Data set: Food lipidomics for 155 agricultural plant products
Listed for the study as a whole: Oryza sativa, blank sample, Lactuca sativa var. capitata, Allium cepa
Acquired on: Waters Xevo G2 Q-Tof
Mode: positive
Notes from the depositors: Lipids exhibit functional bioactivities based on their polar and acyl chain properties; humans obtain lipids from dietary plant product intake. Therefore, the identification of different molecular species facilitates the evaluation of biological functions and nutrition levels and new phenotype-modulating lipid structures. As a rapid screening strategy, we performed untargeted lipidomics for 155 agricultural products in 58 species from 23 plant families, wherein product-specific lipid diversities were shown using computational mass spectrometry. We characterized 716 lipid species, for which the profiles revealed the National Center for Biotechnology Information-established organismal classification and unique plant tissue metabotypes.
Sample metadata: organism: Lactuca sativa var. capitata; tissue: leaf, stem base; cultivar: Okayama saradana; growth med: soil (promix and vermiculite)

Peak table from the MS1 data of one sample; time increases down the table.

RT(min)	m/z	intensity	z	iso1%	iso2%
6.99	895.5380	5.5e2	-	-	-
6.99	620.6155	4.4e2	-	-	-
6.99	1447.9733	4.3e2	-	-	-
6.99	842.6556	3.2e2	-	-	-
6.99	1445.9542	3.2e2	-	-	-
6.99	901.0350	3.0e2	-	-	-
7.00	553.4384	8.8e2	-	-	-
7.00	149.0262	8.8e2	-	-	-
7.00	551.4297	7.3e2	-	-	-
7.00	899.7167	7.3e2	-	-	-
7.00	769.7378	4.4e2	-	-	-
7.00	445.3649	3.9e2	-	-	-
7.00	695.4551	3.5e2	-	-	-
7.00	475.4300	3.4e2	-	-	-
7.00	582.4671	3.2e2	-	-	-
7.00	279.1618	3.0e2	-	-	-
7.00	149.0215	6.2e2	-	-	-
7.00	873.6911	5.7e2	-	-	-
7.00	111.0915	3.1e2	-	-	-
7.01	887.7549	1.2e3	-	-	-
7.01	756.5429	1.0e3	-	-	-
7.01	1462.9263	6.5e2	-	-	-
7.01	1052.8762	3.5e2	-	-	-
7.01	696.4737	3.4e2	-	-	-
7.01	912.7617	3.3e2	-	-	-
7.01	765.7219	2.9e2	-	-	-
7.01	747.6104	8.4e2	-	-	-
7.01	780.5568	7.8e2	-	-	-
7.01	1464.0089	4.9e2	-	-	-
7.01	783.5796	4.9e2	-	-	-
7.01	590.5976	3.5e2	-	-	-
7.02	893.5495	1.1e3	-	-	-
7.02	619.6097	8.9e2	-	-	-
7.02	764.7040	7.4e2	-	-	-
7.02	596.4912	7.2e2	-	-	-
7.02	1448.9457	6.9e2	-	-	-
7.02	1115.8865	6.3e2	-	-	-
7.02	759.5780	6.1e2	-	-	-
7.02	786.5964	5.3e2	-	-	-
7.02	896.5403	4.7e2	-	-	-
7.02	688.4790	4.2e2	-	-	-
7.02	171.1466	4.0e2	-	-	-
7.04	601.5522	3.3e2	-	-	-
7.05	712.4876	7.0e2	-	-	-
7.05	561.5600	5.8e2	-	-	-
7.05	575.5079	5.8e2	-	-	-
7.05	856.5406	1.4e3	-	-	-
7.05	1010.8243	1.2e3	1	89	-
7.05	575.5438	9.0e2	-	-	-
7.05	553.4325	6.1e2	-	-	-
7.05	443.3712	3.8e2	-	-	-
7.05	908.5286	3.3e2	-	-	-
7.05	884.7225	3.1e2	-	-	-
7.07	690.5062	1.2e3	-	-	-
7.07	537.4351	9.9e2	-	-	-
7.07	716.5238	5.0e2	-	-	-
7.08	580.4737	1.1e3	-	-	-
7.08	1449.9896	8.7e2	1	34	29
7.08	687.6264	7.3e2	-	-	-
7.08	841.6528	2.9e2	-	-	-
7.09	872.7072	1.2e3	1	49	-
7.09	889.7728	1.1e3	-	-	-
7.09	564.5467	8.5e2	-	-	-
7.09	593.5912	6.1e2	1	45	-
7.09	660.6360	5.7e2	-	-	-
7.09	713.5539	4.6e2	-	-	-
7.09	844.6798	3.3e2	-	-	-
7.09	426.2983	3.0e2	-	-	-
7.10	928.7366	1.5e3	-	-	-
7.10	748.5932	1.3e3	-	-	-
7.10	907.5174	1.2e3	-	-	-
7.10	882.6932	1.2e3	-	-	-
7.10	759.5726	1.1e3	-	-	-
7.10	576.5629	9.7e2	-	-	-
7.10	893.5301	9.6e2	-	-	-
7.10	147.9345	9.0e2	-	-	-
7.10	1463.9711	6.3e2	-	-	-
7.10	868.6740	4.7e2	1	73	-
7.10	237.1118	3.3e2	-	-	-
7.11	552.5655	8.7e2	-	-	-
7.11	883.7118	8.1e2	-	-	-
7.11	551.4163	4.8e2	-	-	-
7.11	1441.9983	4.7e2	-	-	-
7.11	198.0880	3.8e2	-	-	-
7.11	691.4873	3.3e2	-	-	-
7.12	633.6174	1.3e3	-	-	-
7.12	817.6085	1.2e3	1	53	-
7.12	580.5817	1.2e3	-	-	-
7.12	676.6721	8.2e2	-	-	-
7.12	900.7532	7.9e2	-	-	-
7.12	715.4811	5.4e2	-	-	-
7.12	942.7603	4.8e2	-	-	-
7.12	177.1639	4.6e2	-	-	-
7.12	217.1949	3.9e2	-	-	-
7.12	833.5801	3.3e2	-	-	-
7.13	1468.0148	1.5e3	-	-	-
7.13	760.5803	1.1e3	-	-	-
7.13	536.5441	6.3e2	-	-	-
7.13	873.5301	4.4e2	-	-	-
7.13	673.4739	4.4e2	-	-	-
7.13	129.1023	4.2e2	-	-	-
7.13	581.5587	4.2e2	-	-	-
7.13	1038.8530	3.3e2	-	-	-
7.15	714.5132	1.4e3	-	-	-
7.15	749.6334	9.5e2	-	-	-
7.15	650.6462	8.8e2	1	58	-
7.15	1036.8403	6.7e2	-	-	-
7.15	756.5583	5.4e2	-	-	-
7.15	628.6109	5.4e2	-	-	-
7.17	149.9359	1.1e3	-	-	-
7.17	785.5632	6.4e2	-	-	-
7.17	960.7679	5.8e2	-	-	-
7.17	896.6852	4.2e2	-	-	-
7.17	1448.9747	4.0e2	1	109	57
7.17	171.1485	3.1e2	-	-	-
7.18	893.7221	1.1e3	1	39	-
7.18	918.7585	8.8e2	1	61	-
7.18	691.5094	7.4e2	-	-	-
7.18	1006.8087	6.7e2	-	-	-
7.18	575.5179	4.2e2	-	-	-
7.18	897.5357	3.3e2	-	-	-
7.18	713.4871	3.3e2	-	-	-
7.19	901.0288	1.1e3	-	-	-
7.20	902.0409	1.5e3	2	72	-
7.20	900.5282	5.8e2	-	-	-
7.20	565.5584	5.2e2	-	-	-
7.20	898.6988	4.6e2	-	-	-
7.20	610.6246	3.3e2	-	-	-
7.21	1462.9793	3.8e2	-	-	-
7.21	597.4860	3.5e2	-	-	-
7.22	188.9545	9.1e2	-	-	-
7.22	942.6735	5.5e2	-	-	-
7.22	118.0885	4.0e2	-	-	-
7.23	893.5361	1.2e3	-	-	-
7.23	1464.9914	1.1e3	-	-	-
7.23	852.7097	7.7e2	-	-	-
7.23	149.0257	5.6e2	-	-	-
7.23	1010.8713	4.7e2	-	-	-
7.23	551.4143	4.0e2	-	-	-
7.23	199.1728	3.6e2	-	-	-
7.23	715.5248	3.2e2	-	-	-
7.23	919.7217	3.1e2	-	-	-
7.24	890.0387	4.1e2	-	-	-
7.24	760.5809	1.1e3	-	-	-
7.24	1466.9753	1.0e3	-	-	-
7.24	609.6009	6.2e2	-	-	-
7.24	878.7277	5.6e2	1	41	-
7.24	783.5704	5.0e2	-	-	-
7.24	443.3661	3.0e2	-	-	-
7.25	842.6796	6.7e2	-	-	-
7.25	640.6182	6.2e2	-	-	-
7.25	698.6636	5.8e2	-	-	-
7.25	279.1617	4.3e2	-	-	-
7.25	713.4999	3.9e2	-	-	-
7.25	897.5509	3.0e2	-	-	-
7.26	940.8124	6.9e2	-	-	-
7.26	862.6152	5.5e2	1	71	-
7.26	652.6147	4.9e2	-	-	-
7.26	699.6692	4.3e2	-	-	-
7.26	873.7076	3.7e2	-	-	-
7.27	1467.0083	1.5e3	-	-	-
7.27	188.9600	8.2e2	-	-	-
7.27	870.6788	7.2e2	-	-	-
7.27	784.5746	6.9e2	-	-	-
7.28	758.5699	1.5e3	-	-	-
7.28	582.5589	6.5e2	-	-	-
7.28	596.4883	6.5e2	-	-	-
7.28	748.6125	5.7e2	-	-	-
7.28	898.7344	5.5e2	-	-	-
7.28	940.7883	4.3e2	-	-	-
7.28	639.6077	3.2e2	-	-	-
7.29	780.5625	6.8e2	-	-	-
7.29	1469.0075	6.6e2	-	-	-
7.29	1462.9476	5.5e2	-	-	-
7.29	756.5567	5.1e2	-	-	-
7.29	919.7396	4.2e2	-	-	-
7.29	425.7977	3.8e2	-	-	-
7.29	892.5470	3.7e2	-	-	-
7.29	151.1215	3.6e2	-	-	-
7.29	1450.0040	3.5e2	-	-	-
7.29	874.5734	3.3e2	-	-	-
7.29	916.0364	3.1e2	-	-	-
7.29	565.5398	1.1e3	-	-	-
7.29	981.2788	7.8e2	-	-	-
7.29	543.4896	7.2e2	-	-	-
7.29	889.5503	7.0e2	-	-	-
7.29	806.7325	4.7e2	-	-	-
7.29	697.4772	4.2e2	-	-	-
7.29	695.4645	4.1e2	-	-	-
7.29	171.1476	3.0e2	-	-	-
7.30	391.2858	1.2e3	-	-	-
7.30	690.5013	1.1e3	-	-	-
7.30	982.2888	8.4e2	-	-	-
7.30	980.2502	3.0e2	-	-	-
7.30	893.7675	6.7e2	-	-	-
7.30	1468.0456	6.2e2	-	-	-
7.30	842.6550	4.2e2	-	-	-
7.30	980.3106	3.6e2	-	-	-
7.30	757.8826	3.1e2	-	-	-
7.30	427.3759	3.0e2	-	-	-
7.31	916.5364	5.1e2	-	-	-
7.31	716.5199	4.6e2	-	-	-
7.31	842.7180	4.3e2	-	-	-
7.31	538.4378	3.5e2	-	-	-
7.31	279.1544	3.1e2	-	-	-
7.31	782.5656	1.0e3	-	-	-
7.31	756.6997	1.0e3	-	-	-
7.31	534.4183	9.0e2	-	-	-
7.31	190.9583	8.2e2	-	-	-
7.31	897.0379	3.4e2	-	-	-
7.31	794.7292	3.0e2	-	-	-
7.31	1468.0067	1.0e3	-	-	-
7.31	889.5385	4.9e2	-	-	-
7.31	704.6326	4.5e2	-	-	-
7.31	840.6776	4.4e2	1	80	-
7.31	1080.9294	4.3e2	-	-	-
7.31	429.3710	3.9e2	-	-	-
7.31	891.5328	3.9e2	-	-	-
7.32	870.6928	1.0e3	-	-	-
7.32	170.1294	9.9e2	-	-	-
7.32	890.5462	9.6e2	-	-	-
7.32	748.6104	6.3e2	-	-	-
7.32	903.0541	3.4e2	-	-	-
7.32	581.5654	8.0e2	-	-	-
7.32	900.7649	7.5e2	-	-	-
7.32	565.5518	7.4e2	-	-	-
7.32	1040.8800	6.6e2	-	-	-
7.32	129.1031	4.9e2	-	-	-
7.32	656.6089	4.3e2	-	-	-
7.32	622.6250	3.7e2	-	-	-
7.33	782.5806	8.9e2	-	-	-
7.33	1465.9584	4.2e2	-	-	-
7.33	535.5098	4.0e2	-	-	-
7.33	747.6098	7.8e2	-	-	-
7.33	908.7490	5.2e2	1	71	-
7.33	716.5002	3.7e2	-	-	-
7.33	128.1100	3.7e2	-	-	-
7.33	724.6935	3.5e2	-	-	-
7.33	651.3865	3.1e2	-	-	-
7.34	1039.9185	7.1e2	-	-	-
7.34	915.5600	6.1e2	-	-	-
7.34	715.5193	5.2e2	-	-	-
7.34	1462.9778	5.1e2	-	-	-
7.34	907.5244	4.9e2	-	-	-
7.34	902.5489	4.7e2	-	-	-
7.34	894.7556	3.4e2	-	-	-
7.34	338.3503	3.3e2	-	-	-
7.34	183.1490	3.2e2	-	-	-
7.34	552.4403	3.0e2	-	-	-
7.34	149.0235	9.1e2	-	-	-
7.34	890.0432	8.3e2	-	-	-
7.34	1466.0351	7.5e2	-	-	-
7.34	784.5600	7.4e2	-	-	-
7.35	901.5468	4.9e2	-	-	-
7.35	149.0284	4.0e2	-	-	-
7.35	125.1123	3.1e2	-	-	-
7.35	902.0300	7.0e2	-	-	-
7.35	167.0329	3.5e2	-	-	-
7.35	830.7257	3.4e2	-	-	-
7.36	1039.8740	8.2e2	-	-	-
7.36	871.6802	5.5e2	-	-	-
7.36	1466.0095	5.3e2	-	-	-
7.36	656.6252	4.9e2	-	-	-
7.37	609.6234	9.6e2	-	-	-
7.37	790.6916	7.9e2	-	-	-
7.37	409.3835	7.6e2	-	-	-
7.37	444.3792	5.1e2	-	-	-
7.38	1464.9875	8.2e2	-	-	-
7.38	651.4148	5.0e2	-	-	-
7.39	902.7810	1.5e3	-	-	-
7.40	756.5543	6.9e2	-	-	-
7.40	1024.8259	5.5e2	-	-	-
7.40	1039.9067	4.6e2	-	-	-
7.40	635.6176	3.9e2	-	-	-
7.40	575.4893	3.8e2	-	-	-
7.42	816.7026	1.5e3	1	83	-
7.42	940.7947	1.2e3	1	76	-
7.42	893.5366	1.1e3	-	-	-
7.42	1468.0156	9.6e2	1	65	49
7.42	188.9555	7.2e2	-	-	-
7.42	890.5580	6.4e2	-	-	-
7.42	907.7624	6.2e2	-	-	-
7.42	1038.8516	5.7e2	-	-	-
7.42	169.1333	4.8e2	-	-	-
7.42	899.7201	4.4e2	-	-	-
7.42	552.4352	3.1e2	-	-	-
7.43	870.6908	1.1e3	-	-	-
7.43	962.7783	1.1e3	1	83	-
7.43	948.7805	8.7e2	-	-	-
7.43	1022.8394	8.3e2	-	-	-
7.43	913.6753	8.3e2	-	-	-
7.43	691.5062	6.6e2	-	-	-
7.43	575.5041	4.8e2	-	-	-
7.43	279.1604	4.8e2	-	-	-
7.43	392.2855	4.1e2	-	-	-
7.43	902.5378	3.6e2	-	-	-
7.45	645.3472	6.9e2	-	-	-
7.45	537.3731	5.9e2	-	-	-
7.45	335.2657	4.1e2	-	-	-
7.46	534.4274	1.4e3	-	-	-
7.46	391.3360	1.1e3	-	-	-
7.46	759.5750	8.4e2	-	-	-
7.46	906.7628	7.5e2	-	-	-
7.46	137.1335	4.7e2	-	-	-
7.46	149.0190	4.5e2	-	-	-
7.46	595.4986	4.2e2	-	-	-
7.48	1467.0103	1.1e3	-	-	-
7.48	780.5608	9.4e2	-	-	-
7.48	880.7538	8.4e2	-	-	-
7.48	715.5080	6.5e2	-	-	-
7.48	269.2208	5.7e2	-	-	-
7.48	786.6171	5.0e2	-	-	-
7.48	643.4478	4.9e2	-	-	-
7.48	1180.7978	4.5e2	-	-	-
7.48	1449.9437	4.0e2	-	-	-
7.48	597.4900	3.2e2	-	-	-
7.48	1443.9873	3.1e2	-	-	-
7.49	1010.8459	9.1e2	1	46	-
7.49	643.3507	8.2e2	-	-	-
7.49	782.5333	4.4e2	-	-	-
7.49	485.3932	3.3e2	-	-	-
7.51	543.4820	8.7e2	-	-	-
7.51	705.6463	7.1e2	-	-	-
7.51	780.5455	6.7e2	-	-	-
7.51	1469.0467	5.7e2	-	-	-
7.51	922.7584	5.4e2	-	-	-
7.51	752.6321	3.1e2	-	-	-
7.52	782.6397	1.5e3	-	-	-
7.52	929.8073	1.5e3	-	-	-
7.52	683.6704	7.5e2	-	-	-
7.52	589.5939	6.9e2	1	52	-
7.52	830.7332	5.0e2	-	-	-
7.52	745.5856	4.8e2	-	-	-
7.53	829.7001	1.1e3	-	-	-
7.53	552.4305	5.7e2	-	-	-
7.53	902.0370	4.6e2	-	-	-
7.53	644.4382	4.4e2	-	-	-
7.53	325.2907	4.3e2	-	-	-
7.53	485.3781	3.4e2	-	-	-
7.55	994.8561	1.4e3	1	81	31
7.55	844.7465	1.1e3	-	-	-
7.55	397.3833	9.9e2	-	-	-
7.55	782.5807	9.0e2	-	-	-
7.55	563.5446	8.6e2	-	-	-
7.55	872.7055	7.7e2	-	-	-
7.55	606.6167	7.1e2	-	-	-
7.55	1464.9951	6.9e2	-	-	-
7.55	538.3856	5.9e2	-	-	-
7.55	1465.9674	5.8e2	-	-	-
7.55	347.2727	5.4e2	-	-	-
7.55	392.3360	5.1e2	-	-	-
7.55	255.2133	4.3e2	-	-	-
7.57	1182.7887	1.5e3	-	-	-
7.57	712.4927	1.0e3	1	52	-
7.57	893.5518	7.4e2	-	-	-
7.57	891.0605	7.1e2	-	-	-
7.57	536.5078	5.5e2	-	-	-
7.57	457.3852	5.3e2	-	-	-
7.57	552.4402	4.6e2	-	-	-
7.57	643.4203	4.0e2	-	-	-
7.59	445.3793	1.4e3	-	-	-
7.59	597.4235	1.3e3	1	36	-
7.59	190.9590	1.3e3	-	-	-
7.59	656.6538	1.2e3	-	-	-
7.59	782.5542	9.1e2	-	-	-
7.59	543.4948	8.3e2	-	-	-
7.59	564.5782	7.3e2	-	-	-
7.59	1060.9112	6.1e2	-	-	-
7.59	784.5463	5.0e2	-	-	-
7.59	579.4280	5.0e2	-	-	-
7.59	604.5853	3.6e2	-	-	-
7.59	169.1365	3.4e2	-	-	-
7.60	149.9321	1.3e3	-	-	-
7.60	625.4332	7.9e2	-	-	-
7.60	890.5333	7.1e2	-	-	-
7.60	691.5154	6.2e2	-	-	-
7.60	269.2323	5.9e2	-	-	-
7.60	333.2616	5.8e2	-	-	-
7.60	544.4915	3.7e2	-	-	-
7.60	399.3139	3.7e2	-	-	-
7.60	781.5666	3.4e2	-	-	-
7.62	758.5670	1.5e3	-	-	-
7.62	147.9322	1.4e3	-	-	-
7.62	188.9578	8.8e2	-	-	-
7.62	706.6246	6.4e2	-	-	-
7.62	443.3643	6.3e2	-	-	-
7.62	873.6061	6.3e2	-	-	-
7.62	537.3430	6.1e2	-	-	-
7.62	892.0632	5.4e2	-	-	-
7.62	929.7644	3.4e2	-	-	-
7.63	756.5566	7.4e2	-	-	-
7.63	706.6482	6.5e2	-	-	-
7.63	335.2814	5.8e2	-	-	-
7.63	747.5908	5.5e2	-	-	-
7.63	597.4921	4.8e2	-	-	-
7.63	907.5377	4.5e2	-	-	-
7.63	1543.1953	3.5e2	-	-	-
7.63	639.4753	3.5e2	-	-	-
7.63	544.5065	3.3e2	-	-	-
7.63	279.2088	3.2e2	-	-	-
